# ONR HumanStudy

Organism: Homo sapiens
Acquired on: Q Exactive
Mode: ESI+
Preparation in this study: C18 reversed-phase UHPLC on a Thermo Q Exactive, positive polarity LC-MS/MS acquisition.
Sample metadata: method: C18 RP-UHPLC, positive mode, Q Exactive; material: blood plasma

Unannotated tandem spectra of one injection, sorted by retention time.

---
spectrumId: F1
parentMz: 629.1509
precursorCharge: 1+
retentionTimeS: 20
mz_values: [132.0032,138.0525,175.0451,203.0766,204.0242,217.0557,221.0870,233.0505,247.0659,279.0555,315.0786,316.0827,337.0609,338.0641,339.0677]
intensity_values: [0.02,0.01,0.01,0.03,0.06,0.01,0.02,0.01,0.02,0.03,0.14,0.02,1.00,0.13,0.01]

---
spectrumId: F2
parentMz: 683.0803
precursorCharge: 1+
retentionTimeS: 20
mz_values: [300.9953,315.0785,316.0829,331.0529,332.0560,353.0352,390.9906,391.9937,392.9901]
intensity_values: [0.07,0.08,0.02,0.14,0.02,0.03,1.00,0.14,0.11]

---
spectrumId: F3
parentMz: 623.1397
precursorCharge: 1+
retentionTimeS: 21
mz_values: [56.9652,199.0755,201.0549,217.0860,225.0543,226.0574,243.0646,244.0680,245.0434,251.0321,261.0750,269.0436,287.0540,288.0574,305.0644,306.0671,331.0476,332.0503,333.0509,349.0551]
intensity_values: [0.01,0.03,0.01,0.01,0.10,0.01,0.12,0.01,0.01,0.01,0.03,0.06,0.27,0.03,0.11,0.01,1.00,0.13,0.05,0.03]

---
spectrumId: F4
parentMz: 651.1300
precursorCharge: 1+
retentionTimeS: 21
mz_values: [182.0419,199.9908,204.0247,257.0737,269.0474,287.0579,301.0371,315.0787,316.0821,317.0832,337.0607,359.0431,360.0468]
intensity_values: [0.03,0.02,0.01,0.02,0.06,0.03,0.01,1.00,0.14,0.01,0.01,0.43,0.05]

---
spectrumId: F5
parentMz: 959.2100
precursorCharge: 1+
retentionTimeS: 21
mz_values: [285.0247,315.0439,315.0787,316.0823,331.0162,331.0528,332.0565,333.0571,353.0422,375.0165,376.0191,377.0160,667.1024]
intensity_values: [0.01,0.02,0.51,0.07,0.01,0.34,0.05,0.02,0.03,1.00,0.12,0.05,0.04]

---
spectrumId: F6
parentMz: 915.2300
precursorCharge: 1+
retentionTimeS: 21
mz_values: [225.0543,243.0648,269.0437,287.0540,288.0623,305.0644,331.0511,332.0545,333.0518,349.0552,623.1337]
intensity_values: [0.03,0.04,0.02,0.11,0.01,0.05,1.00,0.12,0.05,0.02,0.03]

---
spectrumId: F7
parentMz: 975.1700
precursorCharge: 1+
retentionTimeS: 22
mz_values: [160.0622,300.9950,315.0786,316.0824,317.0875,331.0528,332.0626,333.0570,353.0419,390.9902,391.9953,392.9900,683.0842]
intensity_values: [0.01,0.05,0.46,0.09,0.01,0.27,0.03,0.01,0.03,1.00,0.13,0.10,0.01]

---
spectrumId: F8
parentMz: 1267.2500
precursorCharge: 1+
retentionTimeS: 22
mz_values: [160.0616,240.2691,293.1001,301.0009,315.0788,316.0884,331.0530,332.0589,353.0417,375.9231,390.9906,391.9982,392.9941,602.0303,683.0856,725.2720,753.9830,792.1979,1176.7225,1221.1348]
intensity_values: [0.04,0.03,0.05,0.03,0.68,0.09,0.57,0.05,0.04,0.03,1.00,0.08,0.08,0.02,0.11,0.03,0.03,0.03,0.03,0.03]

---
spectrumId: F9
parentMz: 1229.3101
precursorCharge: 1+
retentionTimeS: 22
mz_values: [160.0614,293.1018,315.0782,316.0850,331.0526,332.0619,352.9917,353.0347,354.0382,355.0408,645.1260]
intensity_values: [0.02,0.03,0.17,0.01,0.10,0.02,0.03,1.00,0.13,0.05,0.01]

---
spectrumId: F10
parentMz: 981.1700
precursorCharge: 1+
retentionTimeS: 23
mz_values: [51.0245,87.0841,190.8269,315.0783,316.0851,331.0534,337.0635,353.0356,354.0449,355.0393,396.9975,398.0070,689.1002,772.4490,909.3227]
intensity_values: [0.02,0.02,0.03,0.74,0.07,0.32,0.04,1.00,0.16,0.05,0.22,0.03,0.13,0.03,0.03]

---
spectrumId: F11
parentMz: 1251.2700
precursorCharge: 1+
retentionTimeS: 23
mz_values: [80.8974,100.9584,112.9852,143.1497,195.1297,213.9344,315.0789,316.0846,331.0521,332.0658,375.0163,376.0239,571.2000,585.0898,667.1141]
intensity_values: [0.04,0.04,0.04,0.04,0.04,0.04,0.96,0.08,0.61,0.04,1.00,0.15,0.04,0.04,0.08]

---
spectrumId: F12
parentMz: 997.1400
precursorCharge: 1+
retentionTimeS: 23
mz_values: [55.9717,59.9444,94.9937,263.0418,315.0787,316.0851,331.0526,332.0624,333.0616,337.0651,353.0354,354.0435,369.0160,395.9819,412.9719,416.2897,671.5409,705.0696]
intensity_values: [0.03,0.03,0.04,0.04,1.00,0.08,0.55,0.05,0.04,0.07,0.59,0.07,0.19,0.04,0.41,0.04,0.04,0.05]

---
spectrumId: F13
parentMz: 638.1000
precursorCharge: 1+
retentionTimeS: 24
mz_values: [88.0392,114.0550,132.0655,133.0690,160.0602,161.0640,247.0928,293.0511,293.0656,293.0970,294.1008]
intensity_values: [0.03,0.03,0.34,0.03,1.00,0.08,0.03,0.02,0.02,0.57,0.07]

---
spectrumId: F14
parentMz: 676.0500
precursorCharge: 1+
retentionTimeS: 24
mz_values: [58.0659,132.0652,160.0603,161.0653,287.0589,293.0967,315.0840,331.0149,331.0527,332.0558,333.0523,339.9744,383.9716]
intensity_values: [0.03,0.06,0.19,0.01,0.01,0.13,0.03,0.05,1.00,0.12,0.07,0.04,0.03]

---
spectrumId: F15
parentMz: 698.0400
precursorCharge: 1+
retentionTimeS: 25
mz_values: [160.0618,182.0442,315.0441,315.0787,316.0818,317.0855,331.0580,353.0336,405.9564,406.9624,407.9672,424.9677,568.0748]
intensity_values: [0.02,0.03,0.05,1.00,0.13,0.01,0.06,0.02,0.05,0.35,0.01,0.01,0.01]

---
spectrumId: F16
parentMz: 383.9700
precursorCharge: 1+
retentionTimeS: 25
mz_values: [52.0001,86.0967,110.0720,139.9502,212.9497,238.9295,242.0009,253.9771,267.9567,280.9606,281.9689,295.9872,297.9669,339.9750,340.9831,341.9792,383.9720]
intensity_values: [0.02,0.03,0.03,0.03,0.03,0.04,0.03,0.04,0.09,0.41,0.05,0.04,0.03,1.00,0.14,0.05,0.09]

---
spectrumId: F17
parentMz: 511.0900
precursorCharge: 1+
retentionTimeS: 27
mz_values: [58.0658,70.0658,71.9299,99.0923,112.0995,113.1035,114.9358,116.9517,120.0808,121.0853,162.0104,166.0861,167.0918,172.0311,174.0112,186.0475,205.9890,212.0271,217.0294,225.0570,230.0020,243.0089,243.0674,261.0201,269.0483,287.0537,288.0636,302.0183,303.0213,305.0685,331.0440,332.0523,337.0669,346.0091,347.0122,349.0614]
intensity_values: [0.02,0.04,0.03,0.03,0.66,0.03,0.05,0.02,0.75,0.05,0.04,0.73,0.09,0.10,0.10,0.04,0.03,0.03,0.04,0.04,0.11,0.04,0.09,0.03,0.09,0.30,0.03,1.00,0.18,0.09,0.61,0.09,0.11,0.87,0.20,0.04]

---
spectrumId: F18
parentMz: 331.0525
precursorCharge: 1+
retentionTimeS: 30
mz_values: [56.9651,120.0819,125.1087,128.0026,142.0191,144.0349,146.0146,164.0242,166.0877,181.0664,197.0619,199.0754,200.0249,201.0567,217.0886,225.0544,226.0602,231.0678,243.0647,245.0471,251.0374,261.0791,269.0436,271.0261,287.0543,288.0569,305.0640,306.0708,331.0526]
intensity_values: [0.05,0.02,0.02,0.01,0.01,0.01,0.01,0.01,0.01,0.01,0.01,0.04,0.01,0.01,0.01,0.10,0.01,0.01,0.11,0.01,0.01,0.02,0.06,0.01,0.16,0.03,0.05,0.01,1.00]

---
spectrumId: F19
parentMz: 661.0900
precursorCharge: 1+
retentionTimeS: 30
mz_values: [50.9092,64.0145,132.0674,149.1481,182.0439,297.8936,300.8561,315.0438,315.0785,316.0827,317.0892,331.0564,369.0047,370.0108,370.7914,371.0157]
intensity_values: [0.02,0.01,0.02,0.02,0.03,0.02,0.02,0.06,1.00,0.22,0.03,0.02,0.64,0.12,0.02,0.08]

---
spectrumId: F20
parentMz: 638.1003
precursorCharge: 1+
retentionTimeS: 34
mz_values: [86.0605,88.0399,114.0558,132.0655,133.0705,160.0603,161.0643,247.0916,293.0652,293.0970,294.0994,347.0194]
intensity_values: [0.01,0.02,0.01,0.32,0.01,1.00,0.07,0.04,0.03,0.57,0.09,0.01]

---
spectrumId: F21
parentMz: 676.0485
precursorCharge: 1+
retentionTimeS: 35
mz_values: [55.9443,58.0656,89.8694,132.0673,160.0625,243.0665,287.0578,293.1008,331.0519,404.4565,420.9906,455.6746]
intensity_values: [0.03,0.12,0.04,0.05,0.35,0.06,0.19,0.06,1.00,0.04,0.06,0.04]

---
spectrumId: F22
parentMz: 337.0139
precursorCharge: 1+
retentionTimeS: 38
mz_values: [70.0658,116.9674,132.0047,138.0536,139.9834,141.9978,143.0173,153.9991,156.0152,172.0105,175.0474,183.0263,195.0105,195.0271,197.0765,199.0581,203.0799,204.0272,215.0868,216.0904,217.0587,233.0536,241.0695,247.0698,249.0383,267.0451,268.0516,269.0441,279.0593,285.0599,286.0594,289.0645,293.0281,311.0338,317.0609,318.0618]
intensity_values: [0.07,0.21,0.24,0.07,0.12,0.40,0.07,0.06,0.14,0.06,0.05,0.06,0.06,0.26,0.66,0.08,0.18,0.31,0.78,0.08,0.06,0.08,0.05,0.07,0.22,1.00,0.17,0.07,0.19,0.18,0.05,0.05,0.18,0.52,0.23,0.05]

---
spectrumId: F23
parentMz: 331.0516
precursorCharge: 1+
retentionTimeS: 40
mz_values: [56.9651,102.0921,125.1074,128.0028,130.0194,142.0193,144.0345,146.0132,156.0336,162.0088,164.0252,172.0288,173.0607,181.0672,182.0355,197.0614,199.0752,200.0255,201.0571,217.0856,219.0684,225.0542,226.0600,231.0661,243.0647,244.0706,245.0476,251.0373,261.0537,261.0792,269.0439,287.0541,288.0614,305.0646,308.9011,331.0519]
intensity_values: [0.10,0.01,0.05,0.01,0.01,0.03,0.02,0.01,0.01,0.01,0.05,0.02,0.01,0.03,0.01,0.01,0.08,0.03,0.03,0.05,0.01,0.22,0.01,0.02,0.27,0.01,0.01,0.01,0.01,0.06,0.12,0.37,0.04,0.14,0.02,1.00]

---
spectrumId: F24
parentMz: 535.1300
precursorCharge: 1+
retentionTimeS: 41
mz_values: [56.9655,74.0280,96.0134,188.0714,199.0779,199.9289,217.0877,225.0542,243.0661,261.0793,269.0476,287.0542,305.0647,331.0438,332.0517,349.0601,375.3717]
intensity_values: [0.03,0.03,0.03,0.04,0.05,0.03,0.03,0.23,0.28,0.06,0.13,0.64,0.23,1.00,0.11,0.04,0.03]

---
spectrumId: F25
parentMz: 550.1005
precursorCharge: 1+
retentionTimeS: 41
mz_values: [112.0995,144.0818,146.0601,159.0933,188.0466,188.0706,189.0740,205.0972,206.1009,302.0187,303.0289,346.0089,347.0162]
intensity_values: [0.07,0.02,0.16,0.03,0.03,1.00,0.14,0.36,0.05,0.10,0.03,0.08,0.06]

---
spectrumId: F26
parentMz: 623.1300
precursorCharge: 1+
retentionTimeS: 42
mz_values: [62.9903,70.0048,105.0340,172.1326,225.0577,243.0650,269.0473,287.0544,288.0612,305.0678,331.0442,332.0531,476.9808]
intensity_values: [0.02,0.03,0.03,0.03,0.12,0.25,0.05,0.40,0.04,0.06,1.00,0.13,0.03]

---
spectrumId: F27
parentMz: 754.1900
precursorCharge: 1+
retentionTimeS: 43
mz_values: [58.0655,105.9258,112.1006,144.0834,146.0617,188.0706,189.0765,205.0971,206.1028,206.7986,302.0238,346.0090,347.0203]
intensity_values: [0.02,0.02,0.04,0.02,0.10,1.00,0.10,0.66,0.06,0.02,0.17,0.22,0.05]

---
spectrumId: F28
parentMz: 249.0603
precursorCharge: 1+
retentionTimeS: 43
mz_values: [70.0658,70.9457,116.0705,132.0668,160.0623,185.9297,190.0805,203.9412,208.9463,226.9541,230.1391,249.0603]
intensity_values: [0.02,0.02,0.67,0.07,0.13,0.04,0.03,0.15,0.15,0.28,0.03,1.00]

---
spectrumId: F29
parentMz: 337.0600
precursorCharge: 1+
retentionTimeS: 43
mz_values: [58.0658,70.0658,80.9456,116.9675,132.0050,138.0541,139.9835,141.9977,144.0140,146.0199,153.9989,156.0140,167.0309,195.0248,197.0425,197.0768,199.0583,203.0802,204.0245,215.0868,216.0910,217.0594,221.0902,223.0595,233.0544,247.0674,249.0378,267.0447,268.0506,279.0599,285.0598,293.0274,311.0344,312.0405,317.0604,337.0609]
intensity_values: [0.03,0.03,0.03,0.12,0.12,0.04,0.04,0.25,0.04,0.04,0.06,0.05,0.03,0.18,0.03,0.38,0.04,0.14,0.26,0.54,0.04,0.04,0.03,0.03,0.04,0.03,0.14,0.57,0.10,0.13,0.12,0.06,0.23,0.05,0.12,1.00]

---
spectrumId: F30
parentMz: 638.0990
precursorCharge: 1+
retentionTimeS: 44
mz_values: [70.0877,88.0403,132.0656,134.8581,160.0603,161.0650,188.0725,205.1003,283.8164,293.0971,294.1055,347.0211,494.4481,494.9717]
intensity_values: [0.02,0.03,0.28,0.02,1.00,0.03,0.03,0.03,0.02,0.64,0.07,0.02,0.02,0.02]
